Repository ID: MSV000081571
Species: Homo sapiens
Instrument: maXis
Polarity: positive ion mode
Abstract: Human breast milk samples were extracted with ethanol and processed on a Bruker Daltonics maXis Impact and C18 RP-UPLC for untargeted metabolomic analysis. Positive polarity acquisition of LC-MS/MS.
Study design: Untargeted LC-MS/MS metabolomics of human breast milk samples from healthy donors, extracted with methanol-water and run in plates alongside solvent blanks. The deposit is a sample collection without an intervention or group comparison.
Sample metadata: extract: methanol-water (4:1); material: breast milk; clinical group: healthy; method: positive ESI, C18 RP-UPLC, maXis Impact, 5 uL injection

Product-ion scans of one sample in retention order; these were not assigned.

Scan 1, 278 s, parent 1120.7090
(226.1189, 100),
(211.1432, 67),
(410.2377, 63),
(183.1486, 59),
(261.1228, 54),
(268.1643, 52),
(566.3320, 50),
(453.2431, 49),
(367.2356, 48),
(318.1428, 45),
(169.0978, 43),
(340.1636, 41),
(437.2143, 38),
(473.2390, 38)

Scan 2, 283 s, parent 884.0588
(226.1174, 100),
(268.1648, 34),
(340.1615, 33),
(245.1279, 30),
(453.2419, 27),
(211.1448, 27),
(136.0746, 26),
(410.2382, 23),
(227.1068, 23),
(318.1410, 22),
(183.1483, 21),
(578.3076, 17),
(198.1221, 16),
(566.3301, 16)

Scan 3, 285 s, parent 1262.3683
(226.1181, 100),
(410.2404, 74),
(1072.5593, 69),
(211.1434, 69),
(1071.5580, 64),
(268.1672, 63),
(1072.0630, 63),
(367.2335, 50),
(318.1437, 48),
(183.1485, 45),
(282.1789, 44),
(340.1627, 43),
(578.2949, 40),
(465.2119, 36)

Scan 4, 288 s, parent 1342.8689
(578.3039, 100),
(584.3056, 94),
(410.2426, 94),
(226.1186, 93),
(453.2475, 88),
(367.2344, 84),
(682.8649, 83),
(584.8085, 80),
(1167.6035, 80),
(682.3607, 77),
(318.1440, 75),
(566.3300, 74),
(437.2153, 69),
(211.1449, 67)

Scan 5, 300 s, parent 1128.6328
(226.1187, 100),
(211.1437, 57),
(183.1501, 42),
(323.1725, 35),
(598.2976, 32),
(511.2874, 32),
(436.2551, 31),
(138.0541, 29),
(227.1215, 27),
(1059.6195, 26),
(862.4795, 24),
(624.3665, 23),
(366.1382, 22),
(354.1742, 21)

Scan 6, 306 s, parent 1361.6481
(226.1167, 100),
(436.2544, 72),
(211.1425, 58),
(453.2436, 42),
(367.2375, 40),
(183.1502, 37),
(480.3162, 32),
(1143.6432, 30),
(437.2546, 29),
(566.3263, 28),
(408.2606, 27),
(511.2886, 27),
(198.1214, 27),
(257.1256, 26)

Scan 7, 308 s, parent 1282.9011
(226.1199, 100),
(1280.0830, 49),
(1279.9000, 47),
(436.2538, 38),
(323.1681, 37),
(183.1498, 36),
(1279.9938, 35),
(1280.2560, 34),
(327.1676, 24),
(453.2401, 24),
(211.1441, 24),
(598.3029, 24),
(624.3662, 23),
(136.0757, 22)

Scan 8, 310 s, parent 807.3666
(226.1177, 100),
(183.1492, 28),
(110.0696, 17),
(115.0863, 17),
(640.3578, 16),
(120.0789, 15),
(354.1733, 15),
(323.1691, 15),
(198.1244, 14),
(197.1289, 14),
(507.2216, 14),
(227.1198, 14),
(245.1274, 13),
(169.1362, 13)

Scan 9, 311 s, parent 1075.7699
(226.1190, 100),
(183.1490, 90),
(211.1444, 44),
(436.2543, 39),
(598.3015, 31),
(624.3847, 31),
(309.1547, 30),
(354.1776, 30),
(470.2462, 29),
(507.2278, 29),
(110.0691, 29),
(452.2839, 29),
(697.3656, 28),
(323.1684, 27)

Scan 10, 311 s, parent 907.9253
(226.1187, 100),
(211.1450, 66),
(183.1502, 51),
(323.1710, 37),
(227.1192, 32),
(354.1773, 32),
(198.1233, 30),
(453.2475, 25),
(169.1350, 22),
(473.2379, 20),
(197.1288, 20),
(203.1206, 19),
(566.3237, 19),
(226.1530, 18)

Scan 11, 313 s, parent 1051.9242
(226.1173, 100),
(323.1715, 55),
(197.1271, 46),
(354.1729, 41),
(327.1667, 36),
(203.1210, 35),
(211.1418, 34),
(183.1494, 34),
(115.0875, 31),
(436.2580, 28),
(227.1238, 28),
(624.3734, 28),
(169.1317, 28),
(282.1834, 27)

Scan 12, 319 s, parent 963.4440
(226.1187, 100),
(183.1460, 48),
(211.1428, 47),
(436.2503, 28),
(282.1820, 26),
(136.0712, 24),
(169.1367, 23),
(324.1776, 20),
(268.1671, 19),
(624.3823, 18),
(946.5213, 18),
(323.1738, 17),
(410.2455, 17),
(318.1377, 16)

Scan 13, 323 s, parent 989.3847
(226.1194, 100),
(183.1471, 73),
(211.1434, 38),
(323.1734, 37),
(436.2556, 34),
(640.3792, 30),
(624.3652, 30),
(354.1742, 30),
(533.3081, 22),
(470.2500, 21),
(408.2644, 21),
(169.1348, 21),
(212.1435, 21),
(327.1642, 21)

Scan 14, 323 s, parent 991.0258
(226.1189, 100),
(211.1471, 65),
(183.1481, 64),
(624.3730, 43),
(323.1736, 35),
(110.0715, 28),
(354.1767, 27),
(327.1696, 23),
(640.3807, 23),
(226.1547, 22),
(212.1458, 22),
(115.0845, 20),
(436.2548, 18),
(243.1462, 18)

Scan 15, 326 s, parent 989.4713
(226.1181, 100),
(183.1487, 85),
(640.3843, 59),
(211.1450, 44),
(198.1236, 37),
(624.3663, 29),
(327.1607, 27),
(436.2558, 27),
(323.1742, 26),
(197.1306, 26),
(626.3785, 25),
(598.3029, 25),
(640.8804, 24),
(217.1308, 24)

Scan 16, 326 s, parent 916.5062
(226.1197, 100),
(183.1477, 39),
(211.1413, 39),
(354.1795, 34),
(624.3685, 32),
(233.1263, 30),
(323.1713, 30),
(511.2960, 24),
(640.3755, 23),
(169.1314, 22),
(436.2561, 21),
(453.2396, 20),
(566.3080, 18),
(448.2261, 17)

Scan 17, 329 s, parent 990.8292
(226.1173, 100),
(211.1408, 54),
(323.1681, 34),
(245.1263, 30),
(183.1479, 29),
(198.1245, 22),
(217.1347, 21),
(339.2007, 20),
(697.3666, 20),
(464.2289, 18),
(640.3590, 18),
(227.1170, 18),
(484.7951, 18),
(388.1541, 17)

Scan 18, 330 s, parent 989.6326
(226.1180, 100),
(183.1473, 76),
(211.1434, 43),
(354.1739, 43),
(226.1534, 40),
(729.4134, 32),
(198.1211, 29),
(169.1301, 28),
(640.3839, 27),
(110.0698, 26),
(452.2834, 26),
(436.2536, 24),
(436.2152, 23),
(533.3088, 23)

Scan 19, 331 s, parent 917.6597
(226.1184, 100),
(183.1470, 68),
(211.1432, 48),
(327.1697, 38),
(323.1703, 36),
(640.3655, 34),
(227.1179, 31),
(436.2547, 31),
(217.1352, 29),
(624.3729, 26),
(354.1765, 24),
(444.2387, 24),
(339.1934, 21),
(812.4485, 19)

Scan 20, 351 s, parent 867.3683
(453.1668, 100),
(454.1673, 27),
(437.1895, 14),
(226.1157, 13),
(514.2656, 12),
(455.1732, 12),
(294.1866, 10),
(787.1323, 9),
(323.1728, 9),
(341.2536, 9),
(298.1775, 9),
(496.2918, 8),
(279.0541, 8),
(391.0903, 8)

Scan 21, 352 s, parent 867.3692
(453.1673, 100),
(454.1718, 21),
(226.1198, 12),
(372.8680, 12),
(119.0878, 10),
(622.0226, 9),
(587.0529, 8),
(245.0798, 7),
(605.8303, 7),
(183.1517, 7),
(617.0080, 7),
(514.7509, 7),
(198.1382, 6),
(540.8071, 6)

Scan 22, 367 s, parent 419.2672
(265.1321, 100),
(247.1211, 56),
(229.1112, 15),
(283.1430, 14),
(266.1371, 13),
(211.0984, 11),
(248.1235, 6)

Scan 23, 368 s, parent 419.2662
(265.1313, 100),
(247.1209, 65),
(283.1423, 19),
(229.1109, 19),
(211.0997, 12),
(248.1243, 10),
(377.0803, 7),
(266.1410, 7),
(263.0847, 6),
(275.1591, 5),
(333.9571, 5),
(284.1476, 5),
(256.9966, 4),
(417.2454, 4)

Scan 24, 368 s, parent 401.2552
(265.1323, 100),
(247.1241, 45),
(283.1431, 21),
(211.1053, 19),
(229.1091, 17),
(266.1339, 13),
(249.1535, 11),
(93.0720, 7),
(229.0746, 7),
(197.0070, 7),
(179.1278, 7),
(136.9766, 6),
(255.9349, 6),
(358.2355, 6)

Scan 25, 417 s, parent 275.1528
(275.1519, 100),
(239.1304, 29),
(257.1431, 27),
(258.1477, 3),
(240.1392, 3),
(233.1099, 2),
(215.0215, 2),
(121.0178, 1),
(113.0604, 1),
(237.0893, 1),
(161.0983, 1),
(179.1692, 1),
(188.0282, 1),
(131.0871, 1)

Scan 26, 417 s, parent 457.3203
(275.1527, 100),
(293.1633, 42),
(276.1563, 16),
(257.1432, 16),
(239.1317, 15),
(311.1756, 6),
(277.1863, 5)

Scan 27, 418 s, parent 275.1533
(275.1532, 100),
(257.1420, 28),
(239.1339, 25),
(258.1496, 6),
(215.0757, 4),
(151.0276, 4),
(240.1410, 3),
(98.9985, 2),
(116.9838, 2),
(257.9679, 2),
(161.1294, 2),
(185.0531, 2),
(217.0716, 2),
(171.0818, 2)

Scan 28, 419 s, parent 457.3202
(275.1531, 100),
(293.1649, 30),
(257.1408, 24),
(276.1556, 11),
(294.1669, 6),
(239.1326, 6),
(311.1702, 5),
(277.1845, 5)

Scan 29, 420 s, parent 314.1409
(275.1523, 100),
(293.1623, 93),
(149.0587, 75),
(257.1415, 35),
(105.0327, 15),
(294.1679, 14),
(239.1276, 13),
(291.1185, 12),
(271.1372, 11),
(276.1555, 11),
(311.1746, 10),
(276.1926, 8),
(142.1624, 8),
(106.0378, 7)

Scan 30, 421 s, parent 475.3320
(275.1529, 100),
(293.1614, 51),
(257.1393, 18),
(239.1315, 16),
(276.1572, 10),
(247.0825, 7),
(311.1753, 6),
(344.9954, 5),
(440.3119, 5),
(167.0236, 5),
(212.0070, 5),
(349.2144, 5),
(191.0172, 4),
(312.1824, 4)
